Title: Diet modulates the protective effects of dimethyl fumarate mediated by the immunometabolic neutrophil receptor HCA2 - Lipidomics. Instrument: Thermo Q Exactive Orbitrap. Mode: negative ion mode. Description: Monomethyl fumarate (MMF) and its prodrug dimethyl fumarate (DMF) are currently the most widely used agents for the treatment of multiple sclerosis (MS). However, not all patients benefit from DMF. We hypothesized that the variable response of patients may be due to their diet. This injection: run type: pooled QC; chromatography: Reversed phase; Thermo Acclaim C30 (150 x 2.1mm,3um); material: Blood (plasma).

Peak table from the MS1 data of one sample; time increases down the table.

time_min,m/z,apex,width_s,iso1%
10.63,796.5461,5.3e5,15,43
10.63,821.5647,4.7e5,15,-
10.63,1554.1229,4.4e5,15,107
10.63,281.2483,3.3e5,13,-
10.63,886.5820,3.1e5,15,-
10.63,1581.1453,2.2e5,15,125
10.63,2529.6774,2.0e5,15,-
10.63,934.5348,1.8e5,15,-
10.63,1103.5726,1.6e5,15,-
10.70,1710.0837,6.8e5,11,75
10.70,740.5241,5.4e5,17,-
10.70,964.5242,3.5e5,15,-
10.70,751.5469,3.3e5,24,-
10.70,2382.6881,1.2e5,15,-
10.75,2442.7248,7.4e5,10,113
10.75,874.6162,3.2e5,14,59
10.75,773.5795,2.3e5,14,-
10.80,808.5508,5.3e5,14,41
10.80,2467.7418,4.3e5,14,113
10.80,1751.1445,3.8e5,20,-
10.86,839.6033,7.2e5,17,-
10.86,871.5768,7.1e5,17,-
10.86,1678.2040,5.9e5,14,96
10.86,1610.1387,5.2e5,14,91
10.86,2517.7560,4.1e5,20,149
10.86,1600.1310,4.1e5,14,-
10.86,855.2538,4.0e5,14,-
10.86,1655.1603,3.3e5,14,-
10.86,2520.7650,3.0e5,17,-
10.86,741.5903,3.0e5,14,-
10.86,2560.7297,2.9e5,17,-
10.86,896.6037,2.4e5,14,-
10.86,821.5935,2.0e5,28,-
10.86,1657.1658,2.0e5,14,-
10.86,968.5751,1.2e5,14,-
10.92,936.5977,6.2e5,20,42
10.92,795.5183,6.1e5,14,-
10.92,1810.1126,5.8e5,14,-
10.92,1014.5360,4.6e5,14,39
10.92,853.9124,3.0e5,17,-
10.92,2499.7718,2.6e5,14,147
10.92,1747.1883,2.4e5,14,-
10.92,1681.1780,2.1e5,14,-
10.92,1759.1900,1.8e5,14,-
10.92,907.6270,1.4e5,42,-
10.98,2609.7324,5.5e5,10,109
10.98,726.5404,2.4e5,31,-
11.04,1776.1558,4.6e5,13,-
11.04,727.5937,4.4e5,13,-
11.08,2483.7478,5.5e5,16,101
11.08,1701.1680,2.5e5,30,-
11.08,2487.7531,1.6e5,34,-
11.14,774.5449,6.4e5,13,-
11.14,859.6199,6.3e5,16,-
11.14,1502.1169,5.0e5,13,74
11.14,699.4959,2.9e5,20,-
11.14,2462.7471,2.7e5,22,-
11.14,508.3417,1.4e5,26,-
11.19,266.8690,6.6e5,13,64
11.19,2376.7529,6.2e5,16,60
11.19,847.5836,5.8e5,27,76
11.19,1660.2072,4.5e5,13,82
11.19,2416.7868,3.7e5,13,83
11.19,404.2981,3.7e5,13,-
11.19,279.2324,3.5e5,13,-
11.19,404.0471,3.5e5,16,-
11.19,266.9721,3.1e5,13,-
11.19,960.5490,3.0e5,23,-
11.19,267.0836,2.4e5,13,-
11.19,873.6083,2.4e5,20,-
11.19,267.1952,1.8e5,16,-
11.19,283.2639,1.7e5,13,-
11.19,274.5340,1.5e5,16,-
11.19,266.8608,1.3e5,16,-
11.25,584.5256,7.0e5,13,-
11.25,770.6451,4.8e5,20,-
11.25,1606.1567,4.6e5,20,118
11.25,830.3452,3.3e5,20,-
11.25,2392.7481,2.7e5,20,101
11.25,2419.7599,2.4e5,20,-
11.25,1129.5913,2.0e5,23,-
11.25,274.6453,1.0e5,13,-
11.31,850.5621,6.2e5,13,-
11.31,792.5565,5.1e5,13,-
11.31,1762.1161,5.1e5,23,110
11.31,438.0976,4.4e5,10,-
11.31,990.5383,3.7e5,23,-
11.31,736.5262,2.8e5,10,-
11.31,2547.6882,1.8e5,20,134
11.36,912.5926,5.3e5,30,56
11.36,2537.7364,5.3e5,27,182
11.36,1391.9259,3.5e5,10,-
11.36,838.5571,2.9e5,23,49
11.36,827.5638,2.8e5,20,-
11.36,758.5359,2.8e5,17,-
11.36,1605.1941,2.1e5,17,-
11.36,1644.9613,1.7e5,14,-
11.36,1832.1087,1.6e5,14,-
11.36,1628.1930,1.2e5,20,-
11.41,842.5923,8.0e5,20,-
11.41,1649.1601,7.0e5,14,96
11.41,1689.1070,5.7e5,11,44
11.41,2605.7205,3.1e5,14,123
11.41,1717.1447,2.4e5,14,132
11.41,1658.1525,1.9e5,20,92
11.41,2674.7086,1.8e5,14,90
11.41,1898.0890,1.4e5,14,-
11.41,1766.1768,1.2e5,40,-
11.47,1820.1460,7.3e5,20,94
11.47,931.5527,6.3e5,14,44
11.47,902.5167,4.9e5,14,52
11.47,1888.1335,3.8e5,17,114
11.47,980.5847,2.1e5,17,55
11.47,793.6216,2.1e5,17,-
11.47,1776.1574,1.6e5,17,96
11.47,915.5709,1.4e5,17,-
11.47,1742.1372,1.3e5,14,85
11.47,1480.8870,1.1e5,14,-
11.47,1844.1328,1.0e5,14,87
11.47,942.6076,1.0e5,17,-
11.47,2562.7355,1.0e5,17,-
11.47,2742.7122,8.7e4,34,137
11.47,1096.5274,8.6e4,14,-
11.47,1769.1442,7.8e4,17,-
11.53,892.6081,8.0e5,17,59
11.53,1044.5125,5.1e5,20,51
11.53,1170.5313,4.9e5,14,48
11.53,876.5376,4.2e5,14,49
11.53,1112.4993,2.9e5,14,71
11.53,872.5638,2.3e5,20,49
11.53,956.5389,1.9e5,14,-
11.53,1048.5697,1.6e5,17,-
11.53,1956.1220,1.6e5,14,129
11.53,921.6319,1.3e5,14,-
11.53,1116.5610,1.2e5,14,-
11.53,1726.1441,9.8e4,14,-
11.53,628.5531,9.6e4,14,-
11.53,902.5914,9.6e4,17,-
11.59,762.5672,6.9e5,20,45
11.59,789.6155,4.5e5,17,43
11.59,1794.1330,8.2e4,14,-
11.64,878.5159,7.0e5,13,-
11.64,792.5795,5.5e5,16,50
11.64,1528.1320,4.9e5,17,111
11.64,879.6615,4.8e5,16,-
11.64,946.5021,4.2e5,10,-
11.64,780.5928,2.9e5,16,-
11.64,1664.1090,2.2e5,10,-
11.64,1626.2065,1.2e5,36,96
11.69,1084.5722,6.9e5,26,57
11.69,1734.1896,6.6e5,14,102
11.69,814.5985,5.6e5,17,50
11.69,1646.1319,4.8e5,20,100
11.69,1803.1786,4.0e5,17,174
11.69,1152.5590,2.5e5,26,63
11.69,1846.1674,1.7e5,32,96
11.69,1870.1627,1.6e5,23,126
11.69,890.6293,1.3e5,13,-
11.69,1220.5467,1.1e5,26,-
11.75,1554.1475,8.0e5,14,98
11.75,758.5716,7.8e5,20,55
11.75,894.6226,7.4e5,17,53
11.75,1784.2045,6.4e5,14,124
11.75,1711.1911,3.9e5,26,-
11.75,870.5795,3.7e5,17,57
11.75,1622.1342,3.6e5,14,90
11.75,1852.1902,3.4e5,17,119
11.75,980.6746,3.3e5,11,-
11.75,2571.7960,3.2e5,14,154
11.75,1655.2117,2.9e5,10,70
11.75,762.5111,2.9e5,14,-
11.75,1026.5376,2.9e5,23,69
11.75,962.6099,2.5e5,17,48
11.75,724.5304,2.4e5,14,-
11.75,1778.1764,2.4e5,29,99
11.75,788.5458,2.3e5,14,-
11.75,1921.1804,2.3e5,17,-
11.75,2595.8013,2.2e5,14,-
11.75,856.6787,2.2e5,26,-
11.75,2546.7894,1.9e5,17,129
11.75,897.5974,1.9e5,17,-
11.75,1676.2231,1.9e5,17,102
11.75,2707.7709,1.7e5,20,84
11.75,938.5660,1.6e5,17,-
11.75,728.5619,1.6e5,17,-
11.75,2521.7752,1.5e5,17,91
11.75,2663.7846,1.5e5,14,-
11.75,954.5692,1.4e5,32,49
11.75,1722.1931,1.3e5,13,-
11.75,1838.1430,1.3e5,30,-
11.75,1653.2248,1.2e5,20,-
11.75,2732.7675,1.1e5,14,-
11.75,2453.7897,1.0e5,14,-
11.75,1726.1858,1.0e5,26,85
11.75,1862.1464,1.0e5,38,79
11.75,1162.5140,9.4e4,20,-
11.81,1828.1898,7.2e5,20,113
11.81,1472.8831,5.6e5,14,62
11.81,871.6253,4.6e5,33,-
11.81,846.5794,4.4e5,26,-
